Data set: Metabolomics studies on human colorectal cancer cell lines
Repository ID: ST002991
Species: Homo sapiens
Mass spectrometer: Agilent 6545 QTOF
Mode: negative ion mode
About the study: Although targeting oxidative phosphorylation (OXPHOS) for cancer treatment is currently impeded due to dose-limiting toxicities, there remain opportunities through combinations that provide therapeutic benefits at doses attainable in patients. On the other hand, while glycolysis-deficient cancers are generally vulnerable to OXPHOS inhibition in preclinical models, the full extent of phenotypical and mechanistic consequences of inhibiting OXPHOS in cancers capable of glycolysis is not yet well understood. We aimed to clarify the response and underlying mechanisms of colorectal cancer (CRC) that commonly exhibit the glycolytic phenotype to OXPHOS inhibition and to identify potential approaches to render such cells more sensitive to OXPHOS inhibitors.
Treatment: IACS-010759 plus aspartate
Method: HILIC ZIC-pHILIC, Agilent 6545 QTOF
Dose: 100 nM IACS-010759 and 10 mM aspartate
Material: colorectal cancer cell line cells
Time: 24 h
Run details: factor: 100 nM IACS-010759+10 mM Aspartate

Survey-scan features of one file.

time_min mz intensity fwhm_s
11.44 79.958 3.1e3 20
11.45 174.016 3.2e3 18
11.46 152.002 5.4e3 22
11.46 985.000 5.0e3 714
11.46 471.967 1.9e3 11
11.47 120.053 4.0e3 8
11.47 102.031 2.5e3 22
11.48 326.033 2.5e3 14
11.49 204.913 2.2e3 128
11.49 436.109 2.0e3 8
11.53 352.097 5.2e3 15
11.55 152.017 2.4e3 26
11.56 146.966 5.1e3 33
11.56 116.036 2.2e3 28
11.57 231.005 4.1e3 59
11.57 146.981 2.4e3 33
11.57 197.958 2.0e3 28
11.59 191.018 2.0e3 27
11.62 494.993 2.4e3 10
11.64 560.898 6.5e3 6
11.64 138.019 1.9e3 3
11.66 280.078 2.6e3 12
11.67 161.061 2.6e3 28
11.70 418.099 3.1e3 15
11.71 161.045 5.2e3 23
11.72 331.001 2.5e3 38
11.72 112.028 2.1e3 15
11.73 223.172 2.0e3 5
11.74 444.995 3.4e3 13
11.74 189.076 2.2e3 28
11.75 303.109 2.0e3 19
11.78 380.976 3.6e3 343
11.78 380.998 2.2e3 18
11.79 213.013 8.2e3 26
11.79 295.002 2.1e3 28
11.80 562.898 3.1e3 3
11.81 155.025 7.0e3 29
11.81 120.053 4.3e3 30
11.82 213.030 3.6e3 28
11.83 111.033 6.8e3 28
11.83 603.985 2.6e3 9
11.83 90.022 2.6e3 116
11.84 280.071 2.8e3 7
11.85 257.077 5.3e3 21
11.85 133.051 1.9e3 22
11.87 301.042 2.2e3 19
11.88 281.111 5.0e3 27
11.88 176.072 3.9e3 22
11.88 281.131 3.3e3 12
11.88 295.033 2.1e3 15
11.89 287.130 1.9e3 26
11.90 250.976 2.0e3 16
11.91 255.981 2.0e3 31
11.91 379.931 2.0e3 126
11.92 135.104 2.6e3 23
11.92 149.045 2.0e3 23
11.93 176.056 7.2e3 22
11.93 191.016 1.9e3 3
11.94 409.945 2.0e3 28
11.96 150.032 4.3e3 28
11.97 190.031 5.5e3 555
11.97 303.022 2.2e3 11
11.98 150.017 8.4e3 28
11.98 1049.034 3.9e3 27
11.99 280.062 3.5e3 11
11.99 257.097 2.9e3 17
12.00 435.104 4.8e3 18
12.00 238.127 2.9e3 180
12.00 304.000 2.8e3 20
12.01 247.453 2.7e3 8
12.02 267.160 2.6e3 210
12.03 562.899 3.6e3 6
12.03 444.996 3.0e3 5
12.05 416.111 2.7e3 35
12.05 138.019 2.5e3 15
12.06 208.045 1.9e3 17
12.07 544.993 2.5e3 11
12.07 644.958 2.3e3 19
12.09 379.976 2.2e3 22
12.10 435.106 5.8e3 11
12.10 173.056 3.3e3 26
12.10 208.028 3.0e3 19
12.10 436.086 3.0e3 36
12.10 139.014 2.4e3 22
12.11 131.024 5.2e3 24
12.12 112.029 2.3e3 47
12.14 560.900 6.8e3 14
12.14 138.942 2.1e3 68
12.14 344.040 1.9e3 24
12.16 126.919 7.1e3 380
12.16 252.034 3.4e3 26
12.16 253.049 3.1e3 20
12.18 224.022 2.2e3 39
12.18 389.077 2.1e3 47
12.19 418.099 3.8e3 14
12.19 188.051 2.9e3 60
12.20 325.204 2.3e3 18
12.20 144.061 1.9e3 34
12.21 311.188 2.5e3 86
12.21 253.069 1.9e3 18
12.23 352.097 6.5e3 14
12.23 603.985 2.1e3 8
12.29 331.001 2.6e3 14
12.29 373.087 2.1e3 5
12.32 304.052 3.2e3 27
12.32 189.033 2.8e3 32
12.34 283.163 2.5e3 11
12.35 144.030 5.1e3 22
12.35 126.020 3.8e3 20
12.35 126.033 2.1e3 24
12.36 144.045 4.7e3 22
12.38 169.098 2.7e3 32
12.41 147.029 4.5e3 20
12.41 544.993 2.2e3 3
12.42 394.997 4.2e3 60
12.44 60.993 5.4e3 25
12.44 239.158 3.9e3 198
12.44 494.993 3.0e3 4
12.44 235.026 1.9e3 23
12.45 61.003 2.9e3 28
12.45 365.998 2.8e3 24
12.45 193.036 2.7e3 19
12.46 104.048 6.0e3 21
12.46 116.071 4.5e3 20
12.46 154.037 4.1e3 138
12.46 245.004 2.8e3 108
12.46 178.072 2.6e3 24
12.46 209.041 2.2e3 18
12.46 280.903 2.0e3 59
12.46 247.166 1.9e3 19
12.47 444.995 3.1e3 5
12.47 170.080 2.6e3 29
12.47 154.053 2.4e3 78
12.49 281.003 3.2e3 22
12.49 173.098 2.6e3 17
12.49 283.165 2.1e3 12
12.49 60.019 2.0e3 92
12.50 146.966 1.9e3 75
12.50 329.116 1.9e3 118
12.51 84.057 8.4e3 21
12.51 72.056 5.4e3 24
12.52 247.450 3.1e3 8
12.52 373.083 2.7e3 50
12.52 138.019 2.2e3 41
12.52 231.041 2.1e3 25
12.53 320.031 7.4e3 28
12.53 344.999 3.7e3 134
12.53 168.028 3.5e3 24
12.53 223.170 2.5e3 141
12.53 168.045 2.0e3 25
12.54 231.022 5.2e3 26
12.54 147.029 2.8e3 8
12.54 84.021 2.7e3 193
12.54 331.001 2.7e3 16
12.54 293.118 2.0e3 17
12.55 283.285 2.1e3 5
12.56 293.099 3.5e3 18
12.56 203.067 2.4e3 17
12.56 96.989 2.0e3 10
12.56 304.074 1.9e3 4
12.58 315.081 2.7e3 15
12.59 560.900 5.7e3 3
12.60 122.982 2.0e3 16
12.61 397.988 2.9e3 28
12.62 173.082 5.3e3 23
12.62 117.039 2.6e3 21
12.62 245.917 2.3e3 181
12.62 1067.046 2.3e3 24
12.65 352.098 5.0e3 13
12.67 418.098 3.1e3 16
12.69 182.049 4.5e3 29
12.70 444.995 3.1e3 7
12.71 125.005 7.3e3 22
12.71 326.030 3.4e3 42
12.71 250.981 2.3e3 11
12.71 182.065 2.1e3 32
12.73 187.061 4.3e3 22
12.73 644.958 2.7e3 197
12.73 295.003 2.0e3 33
12.74 120.053 4.9e3 37
12.74 189.040 4.5e3 23
12.74 235.972 2.6e3 55
12.74 173.098 2.3e3 7
12.76 434.098 2.1e3 45
12.78 247.452 2.5e3 6
12.78 694.957 1.9e3 62
12.79 344.040 2.0e3 16
12.80 79.958 3.3e3 32
12.80 373.082 2.6e3 57
12.80 416.111 2.5e3 43
12.80 139.999 2.1e3 27
12.81 352.097 6.7e3 7
12.81 143.071 2.0e3 23
12.82 250.976 2.0e3 19
12.83 252.014 5.3e3 76
12.83 252.034 2.7e3 15
12.83 96.990 2.0e3 11
12.85 79.969 1.9e3 44
12.86 191.017 2.5e3 63
12.86 127.040 2.4e3 26
